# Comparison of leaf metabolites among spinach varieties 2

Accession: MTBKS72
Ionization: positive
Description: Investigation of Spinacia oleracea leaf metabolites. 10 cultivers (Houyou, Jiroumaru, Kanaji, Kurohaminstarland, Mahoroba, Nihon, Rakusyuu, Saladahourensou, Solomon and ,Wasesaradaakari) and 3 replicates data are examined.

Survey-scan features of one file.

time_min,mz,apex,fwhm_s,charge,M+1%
15.45,394.888,1.7e4,13,-,-
15.45,425.261,1.5e4,21,-,-
15.54,691.022,3.2e4,47,-,-
15.54,541.281,2.6e4,52,-,-
15.54,394.878,2.3e4,13,-,-
15.54,502.569,2.0e4,28,-,-
15.54,921.344,1.8e4,30,-,-
15.57,614.223,1.4e4,11,-,-
15.57,460.682,1.4e4,30,-,-
15.57,690.996,1.3e4,9,-,-
15.60,691.010,3.0e4,11,-,-
15.60,614.235,2.8e4,23,-,-
15.60,552.814,2.4e4,7,-,-
15.60,551.854,1.1e4,46,-,-
15.70,377.042,3.0e4,26,-,-
15.70,502.582,1.8e4,13,-,-
15.70,460.702,1.7e4,13,-,-
15.70,551.352,1.4e4,67,-,-
15.70,249.207,1.1e4,13,-,-
15.73,552.840,2.8e4,17,-,-
15.73,614.272,2.5e4,11,-,-
15.76,614.263,3.5e4,19,-,-
15.76,691.042,3.4e4,32,-,-
15.76,425.264,2.3e4,13,-,-
15.76,1105.641,2.0e4,15,-,-
15.76,1382.031,1.8e4,15,-,-
15.76,236.185,1.8e4,36,-,-
15.76,368.563,1.5e4,11,-,-
15.79,614.260,2.5e4,25,-,-
15.83,691.055,2.7e4,11,-,-
15.83,539.591,1.5e4,53,-,-
15.83,381.036,1.2e4,21,-,-
15.83,198.186,1.1e4,66,-,-
15.83,1147.754,1.1e4,30,-,-
15.86,812.419,2.3e4,13,-,-
15.86,394.876,2.2e4,25,-,-
15.92,394.863,1.4e4,23,-,-
15.92,269.806,1.1e4,30,-,-
15.92,425.235,1.0e4,25,-,-
15.95,552.821,2.5e4,19,-,-
15.95,460.695,1.4e4,23,-,-
15.98,614.239,3.0e4,27,-,-
15.98,394.871,2.1e4,13,-,-
15.98,460.683,1.8e4,27,-,-
15.98,425.243,1.7e4,17,-,-
15.98,368.545,1.5e4,17,-,-
16.05,691.011,3.2e4,19,-,-
16.05,381.036,1.0e4,11,-,-
16.08,614.228,3.1e4,15,-,-
16.08,541.282,3.1e4,53,-,-
16.08,789.724,2.5e4,19,-,-
16.08,552.807,2.2e4,15,-,-
16.08,394.866,2.2e4,15,-,-
16.08,1105.593,2.0e4,13,-,-
16.08,460.675,1.9e4,15,-,-
16.08,921.338,1.9e4,17,-,-
16.08,1381.971,1.8e4,15,-,-
16.08,502.553,1.5e4,15,-,-
16.11,552.826,2.1e4,21,-,-
16.11,394.882,1.8e4,46,-,-
16.11,425.256,1.6e4,25,-,-
16.11,460.688,1.4e4,21,-,-
16.14,502.568,1.9e4,32,-,-
16.14,368.540,1.2e4,17,-,-
16.14,327.695,1.2e4,27,-,-
16.14,266.233,1.1e4,13,-,-
16.18,552.815,2.3e4,27,-,-
16.18,502.560,1.7e4,25,-,-
16.18,552.798,1.3e4,13,-,-
16.21,614.247,2.8e4,15,-,-
16.24,405.207,1.3e4,171,-,-
16.27,359.735,1.4e4,62,-,-
16.27,368.559,1.4e4,17,-,-
16.27,1097.705,1.3e4,13,-,-
16.30,691.073,3.1e4,8,-,-
16.30,460.720,1.7e4,6,-,-
16.30,611.288,1.4e4,75,-,-
16.33,377.042,3.3e4,48,-,-
16.33,691.058,2.7e4,10,-,-
16.33,614.273,2.5e4,18,-,-
16.33,789.777,2.2e4,11,-,-
16.33,460.710,1.3e4,11,-,-
16.33,502.595,1.2e4,11,-,-
16.36,552.834,3.1e4,25,-,-
16.36,381.036,1.3e4,9,-,-
16.40,368.563,1.5e4,13,-,-
16.46,502.585,2.1e4,22,-,-
16.46,368.565,1.8e4,57,-,-
16.49,539.611,1.2e4,18,-,-
16.52,394.877,2.7e4,11,-,-
16.52,502.569,2.3e4,14,-,-
16.52,345.518,1.2e4,11,-,-
16.54,921.362,2.4e4,14,-,-
16.54,368.562,1.4e4,18,-,-
16.57,691.047,3.5e4,18,-,-
16.57,552.842,3.0e4,20,-,-
16.57,786.165,1.2e4,11,-,-
16.60,394.889,2.4e4,27,-,-
16.60,327.688,1.2e4,24,-,-
16.63,394.884,2.8e4,35,-,-
16.63,502.577,2.2e4,35,-,-
16.63,551.352,1.5e4,17,2,80
16.66,517.228,3.2e4,7,-,-
16.66,249.207,1.5e4,24,-,-
16.66,1146.750,1.4e4,39,-,-
16.66,215.844,1.2e4,9,-,-
16.69,266.233,1.1e4,15,-,-
16.72,541.281,1.9e4,20,-,-
16.72,691.082,1.8e4,17,-,-
16.72,552.876,1.3e4,6,-,-
16.72,614.306,1.1e4,19,-,-
16.79,614.265,3.2e4,9,-,-
16.79,691.045,3.0e4,9,-,-
16.82,381.036,1.2e4,13,-,-
16.85,1097.705,1.4e4,13,-,-
16.88,368.575,1.8e4,25,-,-
16.88,255.091,1.4e4,13,-,-
16.88,269.800,1.3e4,98,-,-
16.98,541.615,1.0e4,59,-,-
17.01,541.282,2.3e4,19,-,-
17.04,359.734,1.7e4,56,-,-
17.04,327.692,1.6e4,63,-,-
17.04,1079.174,1.2e4,11,-,-
17.06,789.765,3.5e4,15,-,-
17.06,394.891,3.3e4,19,-,-
17.06,547.788,3.3e4,6,-,-
17.06,1382.058,3.1e4,52,-,-
17.06,502.589,2.6e4,29,-,-
17.06,460.707,2.5e4,6,-,-
17.06,547.621,2.5e4,11,-,-
17.06,359.735,2.0e4,167,-,-
17.06,539.594,1.6e4,42,-,-
17.06,215.841,1.6e4,29,-,-
17.06,657.144,1.6e4,6,-,-
17.06,345.533,1.5e4,32,-,-
17.06,656.945,1.4e4,6,-,-
17.06,359.727,1.3e4,72,-,-
17.06,818.910,1.0e4,18,-,-
17.06,195.088,1.0e4,13,-,-
17.09,921.389,3.3e4,21,-,-
17.09,1105.655,2.8e4,52,-,-
17.09,425.268,2.8e4,35,-,-
17.09,394.901,1.7e4,14,-,-
17.09,179.868,1.4e4,61,-,-
17.09,327.688,1.3e4,18,-,-
17.09,223.513,1.0e4,39,-,-
17.11,552.841,3.2e4,21,-,-
17.11,502.584,2.2e4,24,-,-
17.11,345.528,1.2e4,22,-,-
17.11,266.233,1.0e4,17,-,-
17.14,460.700,2.2e4,11,-,-
17.14,690.217,2.0e4,6,-,-
17.17,552.830,2.7e4,23,-,-
17.17,236.185,1.9e4,17,-,-
17.17,551.352,1.6e4,28,-,-
17.17,521.202,1.5e4,12,-,-
17.17,249.207,1.2e4,17,-,-
17.17,614.243,1.1e4,12,-,-
17.20,691.029,3.6e4,10,-,-
17.20,502.573,1.8e4,27,-,-
17.20,425.256,1.7e4,29,-,-
17.20,368.558,1.3e4,27,-,-
17.22,614.293,2.1e4,12,-,-
17.22,425.281,1.5e4,10,-,-
17.25,394.901,2.2e4,27,-,-
17.25,1140.653,1.0e4,26,-,-
17.28,791.892,2.5e4,9,-,-
17.28,1105.669,2.2e4,12,-,-
17.28,791.641,2.0e4,7,-,-
17.28,539.603,1.7e4,104,-,-
17.28,389.109,1.1e4,7,-,-
17.31,1381.996,1.0e4,13,-,-
17.34,503.214,2.2e4,7,-,-
17.37,425.276,2.2e4,9,-,-
17.37,215.844,1.4e4,50,-,-
17.37,345.538,1.1e4,16,-,-
17.40,394.881,2.1e4,19,-,-
17.40,386.203,1.7e4,7,-,-
17.40,460.693,1.4e4,25,-,-
17.46,425.265,1.6e4,13,-,-
17.49,614.285,2.8e4,15,-,-
17.49,691.068,2.7e4,13,-,-
17.49,552.859,2.2e4,13,-,-
17.49,789.792,2.2e4,13,-,-
17.49,394.906,1.7e4,11,-,-
17.49,460.718,1.4e4,26,-,-
17.53,812.420,1.7e4,21,-,-
17.53,381.036,1.1e4,48,-,-
17.62,236.184,1.6e4,24,-,-
17.62,376.034,1.0e4,11,-,-
17.65,552.843,2.9e4,19,-,-
17.65,789.768,2.8e4,39,-,-
17.65,1105.651,2.4e4,22,-,-
17.65,1382.035,2.3e4,42,-,-
17.65,921.386,2.0e4,22,-,-
17.65,359.738,1.4e4,15,-,-
17.65,609.266,1.4e4,329,-,-
17.65,327.680,1.1e4,80,-,-
17.68,614.272,3.6e4,41,-,-
17.68,691.078,1.4e4,20,-,-
17.68,266.233,1.2e4,32,-,-
17.71,541.281,2.5e4,26,3,52
17.71,381.036,1.3e4,18,-,-
17.71,327.687,1.0e4,24,-,-
17.75,552.827,2.5e4,11,-,-
17.78,1382.010,2.1e4,18,-,-
17.78,425.261,1.3e4,11,-,-
17.78,488.217,1.3e4,7,-,-
17.81,691.044,2.8e4,7,-,-
17.81,502.578,1.3e4,9,-,-
17.84,236.184,1.5e4,24,-,-
17.84,249.207,1.2e4,31,-,-
17.87,691.025,3.1e4,16,-,-
17.90,268.082,3.5e4,9,-,-
17.90,266.233,1.1e4,24,-,-
17.93,789.774,2.7e4,13,-,-
17.95,1105.684,1.9e4,20,-,-
17.95,394.904,1.6e4,6,-,-
17.95,502.601,1.4e4,16,-,-
17.95,457.112,1.2e4,11,-,-
17.99,1105.665,1.9e4,9,-,-
18.02,1123.675,1.5e4,37,-,-
18.05,381.036,1.2e4,33,-,-
18.11,552.833,3.8e4,22,-,-
18.11,541.281,2.7e4,28,-,-
18.11,425.254,1.2e4,9,-,-
18.17,394.885,3.4e4,18,-,-
18.17,179.869,1.5e4,43,-,-
18.17,345.524,1.4e4,21,-,-
18.17,612.209,1.1e4,28,-,-
18.17,223.511,1.0e4,18,-,-
18.19,460.714,2.7e4,4,-,-
18.19,215.842,2.2e4,48,-,-
18.19,269.802,2.1e4,165,-,-
18.19,269.798,1.9e4,11,-,-
18.19,539.613,1.9e4,16,-,-
18.19,539.591,1.8e4,136,-,-
18.19,215.842,1.6e4,127,-,-
18.19,327.690,1.3e4,45,-,-
18.19,327.685,1.3e4,78,-,-
18.19,215.331,1.2e4,17,-,-
18.19,223.518,1.2e4,17,-,-
18.19,154.174,1.1e4,27,-,-
18.22,394.893,3.6e4,11,-,-
18.22,425.269,3.6e4,9,-,-
18.22,460.707,3.3e4,4,-,-
18.22,502.588,3.1e4,7,-,-
18.22,215.842,1.8e4,73,-,-
18.22,539.578,1.7e4,34,-,-
18.22,223.521,1.6e4,15,-,-
18.22,327.682,1.4e4,23,-,-
18.22,552.824,1.4e4,15,-,-
18.22,811.389,1.2e4,29,-,-
18.24,394.888,3.5e4,14,-,-
18.24,502.582,3.5e4,20,-,-
18.24,1105.643,3.2e4,25,-,-
18.24,425.263,3.1e4,19,-,-
18.24,1382.031,3.0e4,22,-,-
18.24,921.380,3.0e4,21,-,-
18.24,460.701,2.4e4,18,-,-
18.24,368.563,2.4e4,11,-,-
18.24,607.202,2.3e4,8,-,-
18.24,539.603,2.3e4,56,-,-
18.24,341.494,1.9e4,9,-,-
18.24,179.868,1.5e4,38,-,-
18.24,345.529,1.3e4,25,-,-
18.24,154.173,1.2e4,84,-,-
18.27,921.367,3.1e4,17,-,-
18.27,573.313,1.8e4,8,-,-
18.29,1120.726,1.5e4,110,-,-
18.32,614.282,3.6e4,13,-,-
18.32,552.856,3.3e4,13,-,-
18.32,394.901,2.8e4,9,-,-
18.37,344.135,2.4e4,8,-,-
18.40,394.875,2.7e4,16,-,-
18.40,607.203,2.6e4,8,-,-
18.40,921.354,2.3e4,16,-,-
18.40,502.569,2.2e4,28,-,-
18.40,810.887,2.0e4,586,-,-
18.40,368.549,1.8e4,23,-,-
18.40,1049.333,1.2e4,8,-,-
18.43,551.352,1.7e4,40,-,-
18.45,552.846,2.8e4,6,-,-
18.45,223.515,1.1e4,21,-,-
18.48,789.738,3.2e4,21,-,-
18.48,249.206,1.1e4,56,-,-
18.53,691.005,3.1e4,11,-,-
18.53,552.811,2.4e4,10,-,-
18.53,425.238,2.0e4,5,-,-
18.53,460.677,1.4e4,11,-,-
18.53,368.544,1.2e4,13,-,-
18.53,266.233,1.0e4,18,-,-
18.56,691.018,3.1e4,10,-,-
18.56,394.869,1.7e4,13,-,-
18.56,425.245,1.4e4,12,-,-
18.56,551.854,1.1e4,13,-,-
18.59,648.253,1.7e4,7,-,-
18.62,1029.374,1.7e4,8,3,164
18.70,345.524,1.0e4,26,-,-
18.73,541.281,3.6e4,19,-,-
18.73,1146.754,1.0e4,10,-,-
18.76,1105.640,2.3e4,15,-,-
18.76,236.185,2.0e4,53,-,-
18.76,381.036,1.5e4,17,-,-
18.78,368.555,1.8e4,37,-,-
18.81,460.688,1.7e4,21,-,-
18.84,425.263,2.7e4,25,-,-
18.84,460.702,2.2e4,14,-,-
18.87,327.692,1.6e4,51,-,-
18.87,154.174,1.3e4,41,-,-
18.87,215.334,1.1e4,17,-,-
18.87,142.098,1.0e4,14,-,-
18.90,521.859,3.7e4,5,-,-
18.90,552.831,3.7e4,28,-,-
18.90,1382.012,2.9e4,27,-,-
18.90,521.187,2.9e4,9,-,-
18.90,1105.626,2.9e4,29,-,-
18.90,394.883,2.7e4,35,-,-
18.90,502.576,2.7e4,33,-,-
18.90,269.803,2.6e4,73,-,-
18.90,215.843,2.6e4,14,-,-
18.90,552.824,2.5e4,10,-,-
18.90,394.879,2.4e4,24,-,-
18.90,359.736,2.4e4,80,-,-
18.90,460.695,2.4e4,44,-,-
18.90,425.257,2.3e4,24,-,-
18.90,425.253,2.3e4,18,-,-
18.90,539.604,2.2e4,30,-,-
18.90,359.730,2.2e4,30,-,-
18.90,751.244,2.0e4,5,-,-
18.90,269.804,1.9e4,50,-,-
18.90,179.869,1.8e4,39,-,-
18.90,345.525,1.5e4,7,-,-
18.90,223.521,1.2e4,18,-,-
18.90,134.902,1.1e4,41,-,-
18.93,691.022,3.2e4,11,-,-
18.93,179.868,1.7e4,34,-,-
18.96,614.244,2.6e4,18,-,-
18.96,921.353,1.9e4,18,-,-
18.96,359.738,1.8e4,16,-,-
18.96,425.247,1.1e4,10,-,-
18.96,376.033,1.1e4,30,-,-
18.99,266.233,1.0e4,32,-,-
19.05,502.581,2.8e4,32,-,-
19.05,460.701,2.2e4,15,-,-
19.08,614.274,3.7e4,17,-,-
19.08,691.056,3.6e4,18,-,-
19.08,552.848,2.8e4,18,-,-
19.08,1382.052,2.4e4,11,-,-
19.08,539.578,1.0e4,19,-,-
19.11,789.774,2.8e4,11,-,-
19.11,368.573,1.5e4,13,-,-
19.11,382.030,1.1e4,17,-,-
19.14,521.202,2.7e4,7,-,-
19.14,215.844,1.6e4,39,-,-
19.14,302.124,1.4e4,9,-,-
19.17,789.752,2.8e4,5,-,-
19.17,368.558,1.5e4,11,-,-
19.20,508.203,1.0e4,11,-,-
19.23,691.077,3.2e4,11,-,-
19.23,394.907,2.3e4,15,-,-
19.23,215.843,1.5e4,19,-,-
19.23,1097.709,1.3e4,7,-,-
19.27,541.282,2.2e4,24,-,-
19.27,345.529,1.1e4,57,-,-
19.30,486.219,2.9e4,7,-,-
19.30,614.281,2.4e4,23,-,-
19.30,394.900,1.9e4,34,-,-
19.30,502.596,1.5e4,19,-,-
19.30,368.569,1.3e4,44,-,-
19.33,691.025,3.1e4,13,-,-
19.36,394.889,3.0e4,59,-,-
19.36,368.563,1.7e4,43,-,-
19.36,236.186,1.3e4,10,-,-
19.36,378.030,1.1e4,25,-,-
19.36,1139.649,1.1e4,32,-,-
19.39,460.713,1.7e4,17,-,-
19.39,425.276,1.5e4,17,-,-
19.42,1382.047,3.0e4,17,-,-
19.42,460.702,2.2e4,32,-,-
19.46,789.757,3.5e4,21,-,-
19.46,394.881,2.6e4,19,-,-
19.46,394.895,2.3e4,17,-,-
19.46,425.256,2.0e4,19,-,-
19.46,460.692,1.7e4,19,-,-
19.46,541.613,1.6e4,21,-,-
19.46,1205.008,1.1e4,10,-,-
19.49,552.840,3.1e4,29,-,-
19.49,425.264,2.6e4,32,-,-
19.49,368.565,1.7e4,14,-,-
19.52,585.286,3.0e4,6,-,-
19.55,359.728,1.7e4,40,-,-
19.55,249.207,1.3e4,40,-,-
19.58,611.287,1.6e4,264,-,-
19.58,215.840,1.5e4,39,-,-
19.58,327.686,1.3e4,25,-,-
19.58,460.679,1.2e4,23,-,-
19.62,812.416,2.4e4,27,-,-
19.62,670.044,1.6e4,14,-,-
19.62,269.798,1.5e4,17,-,-
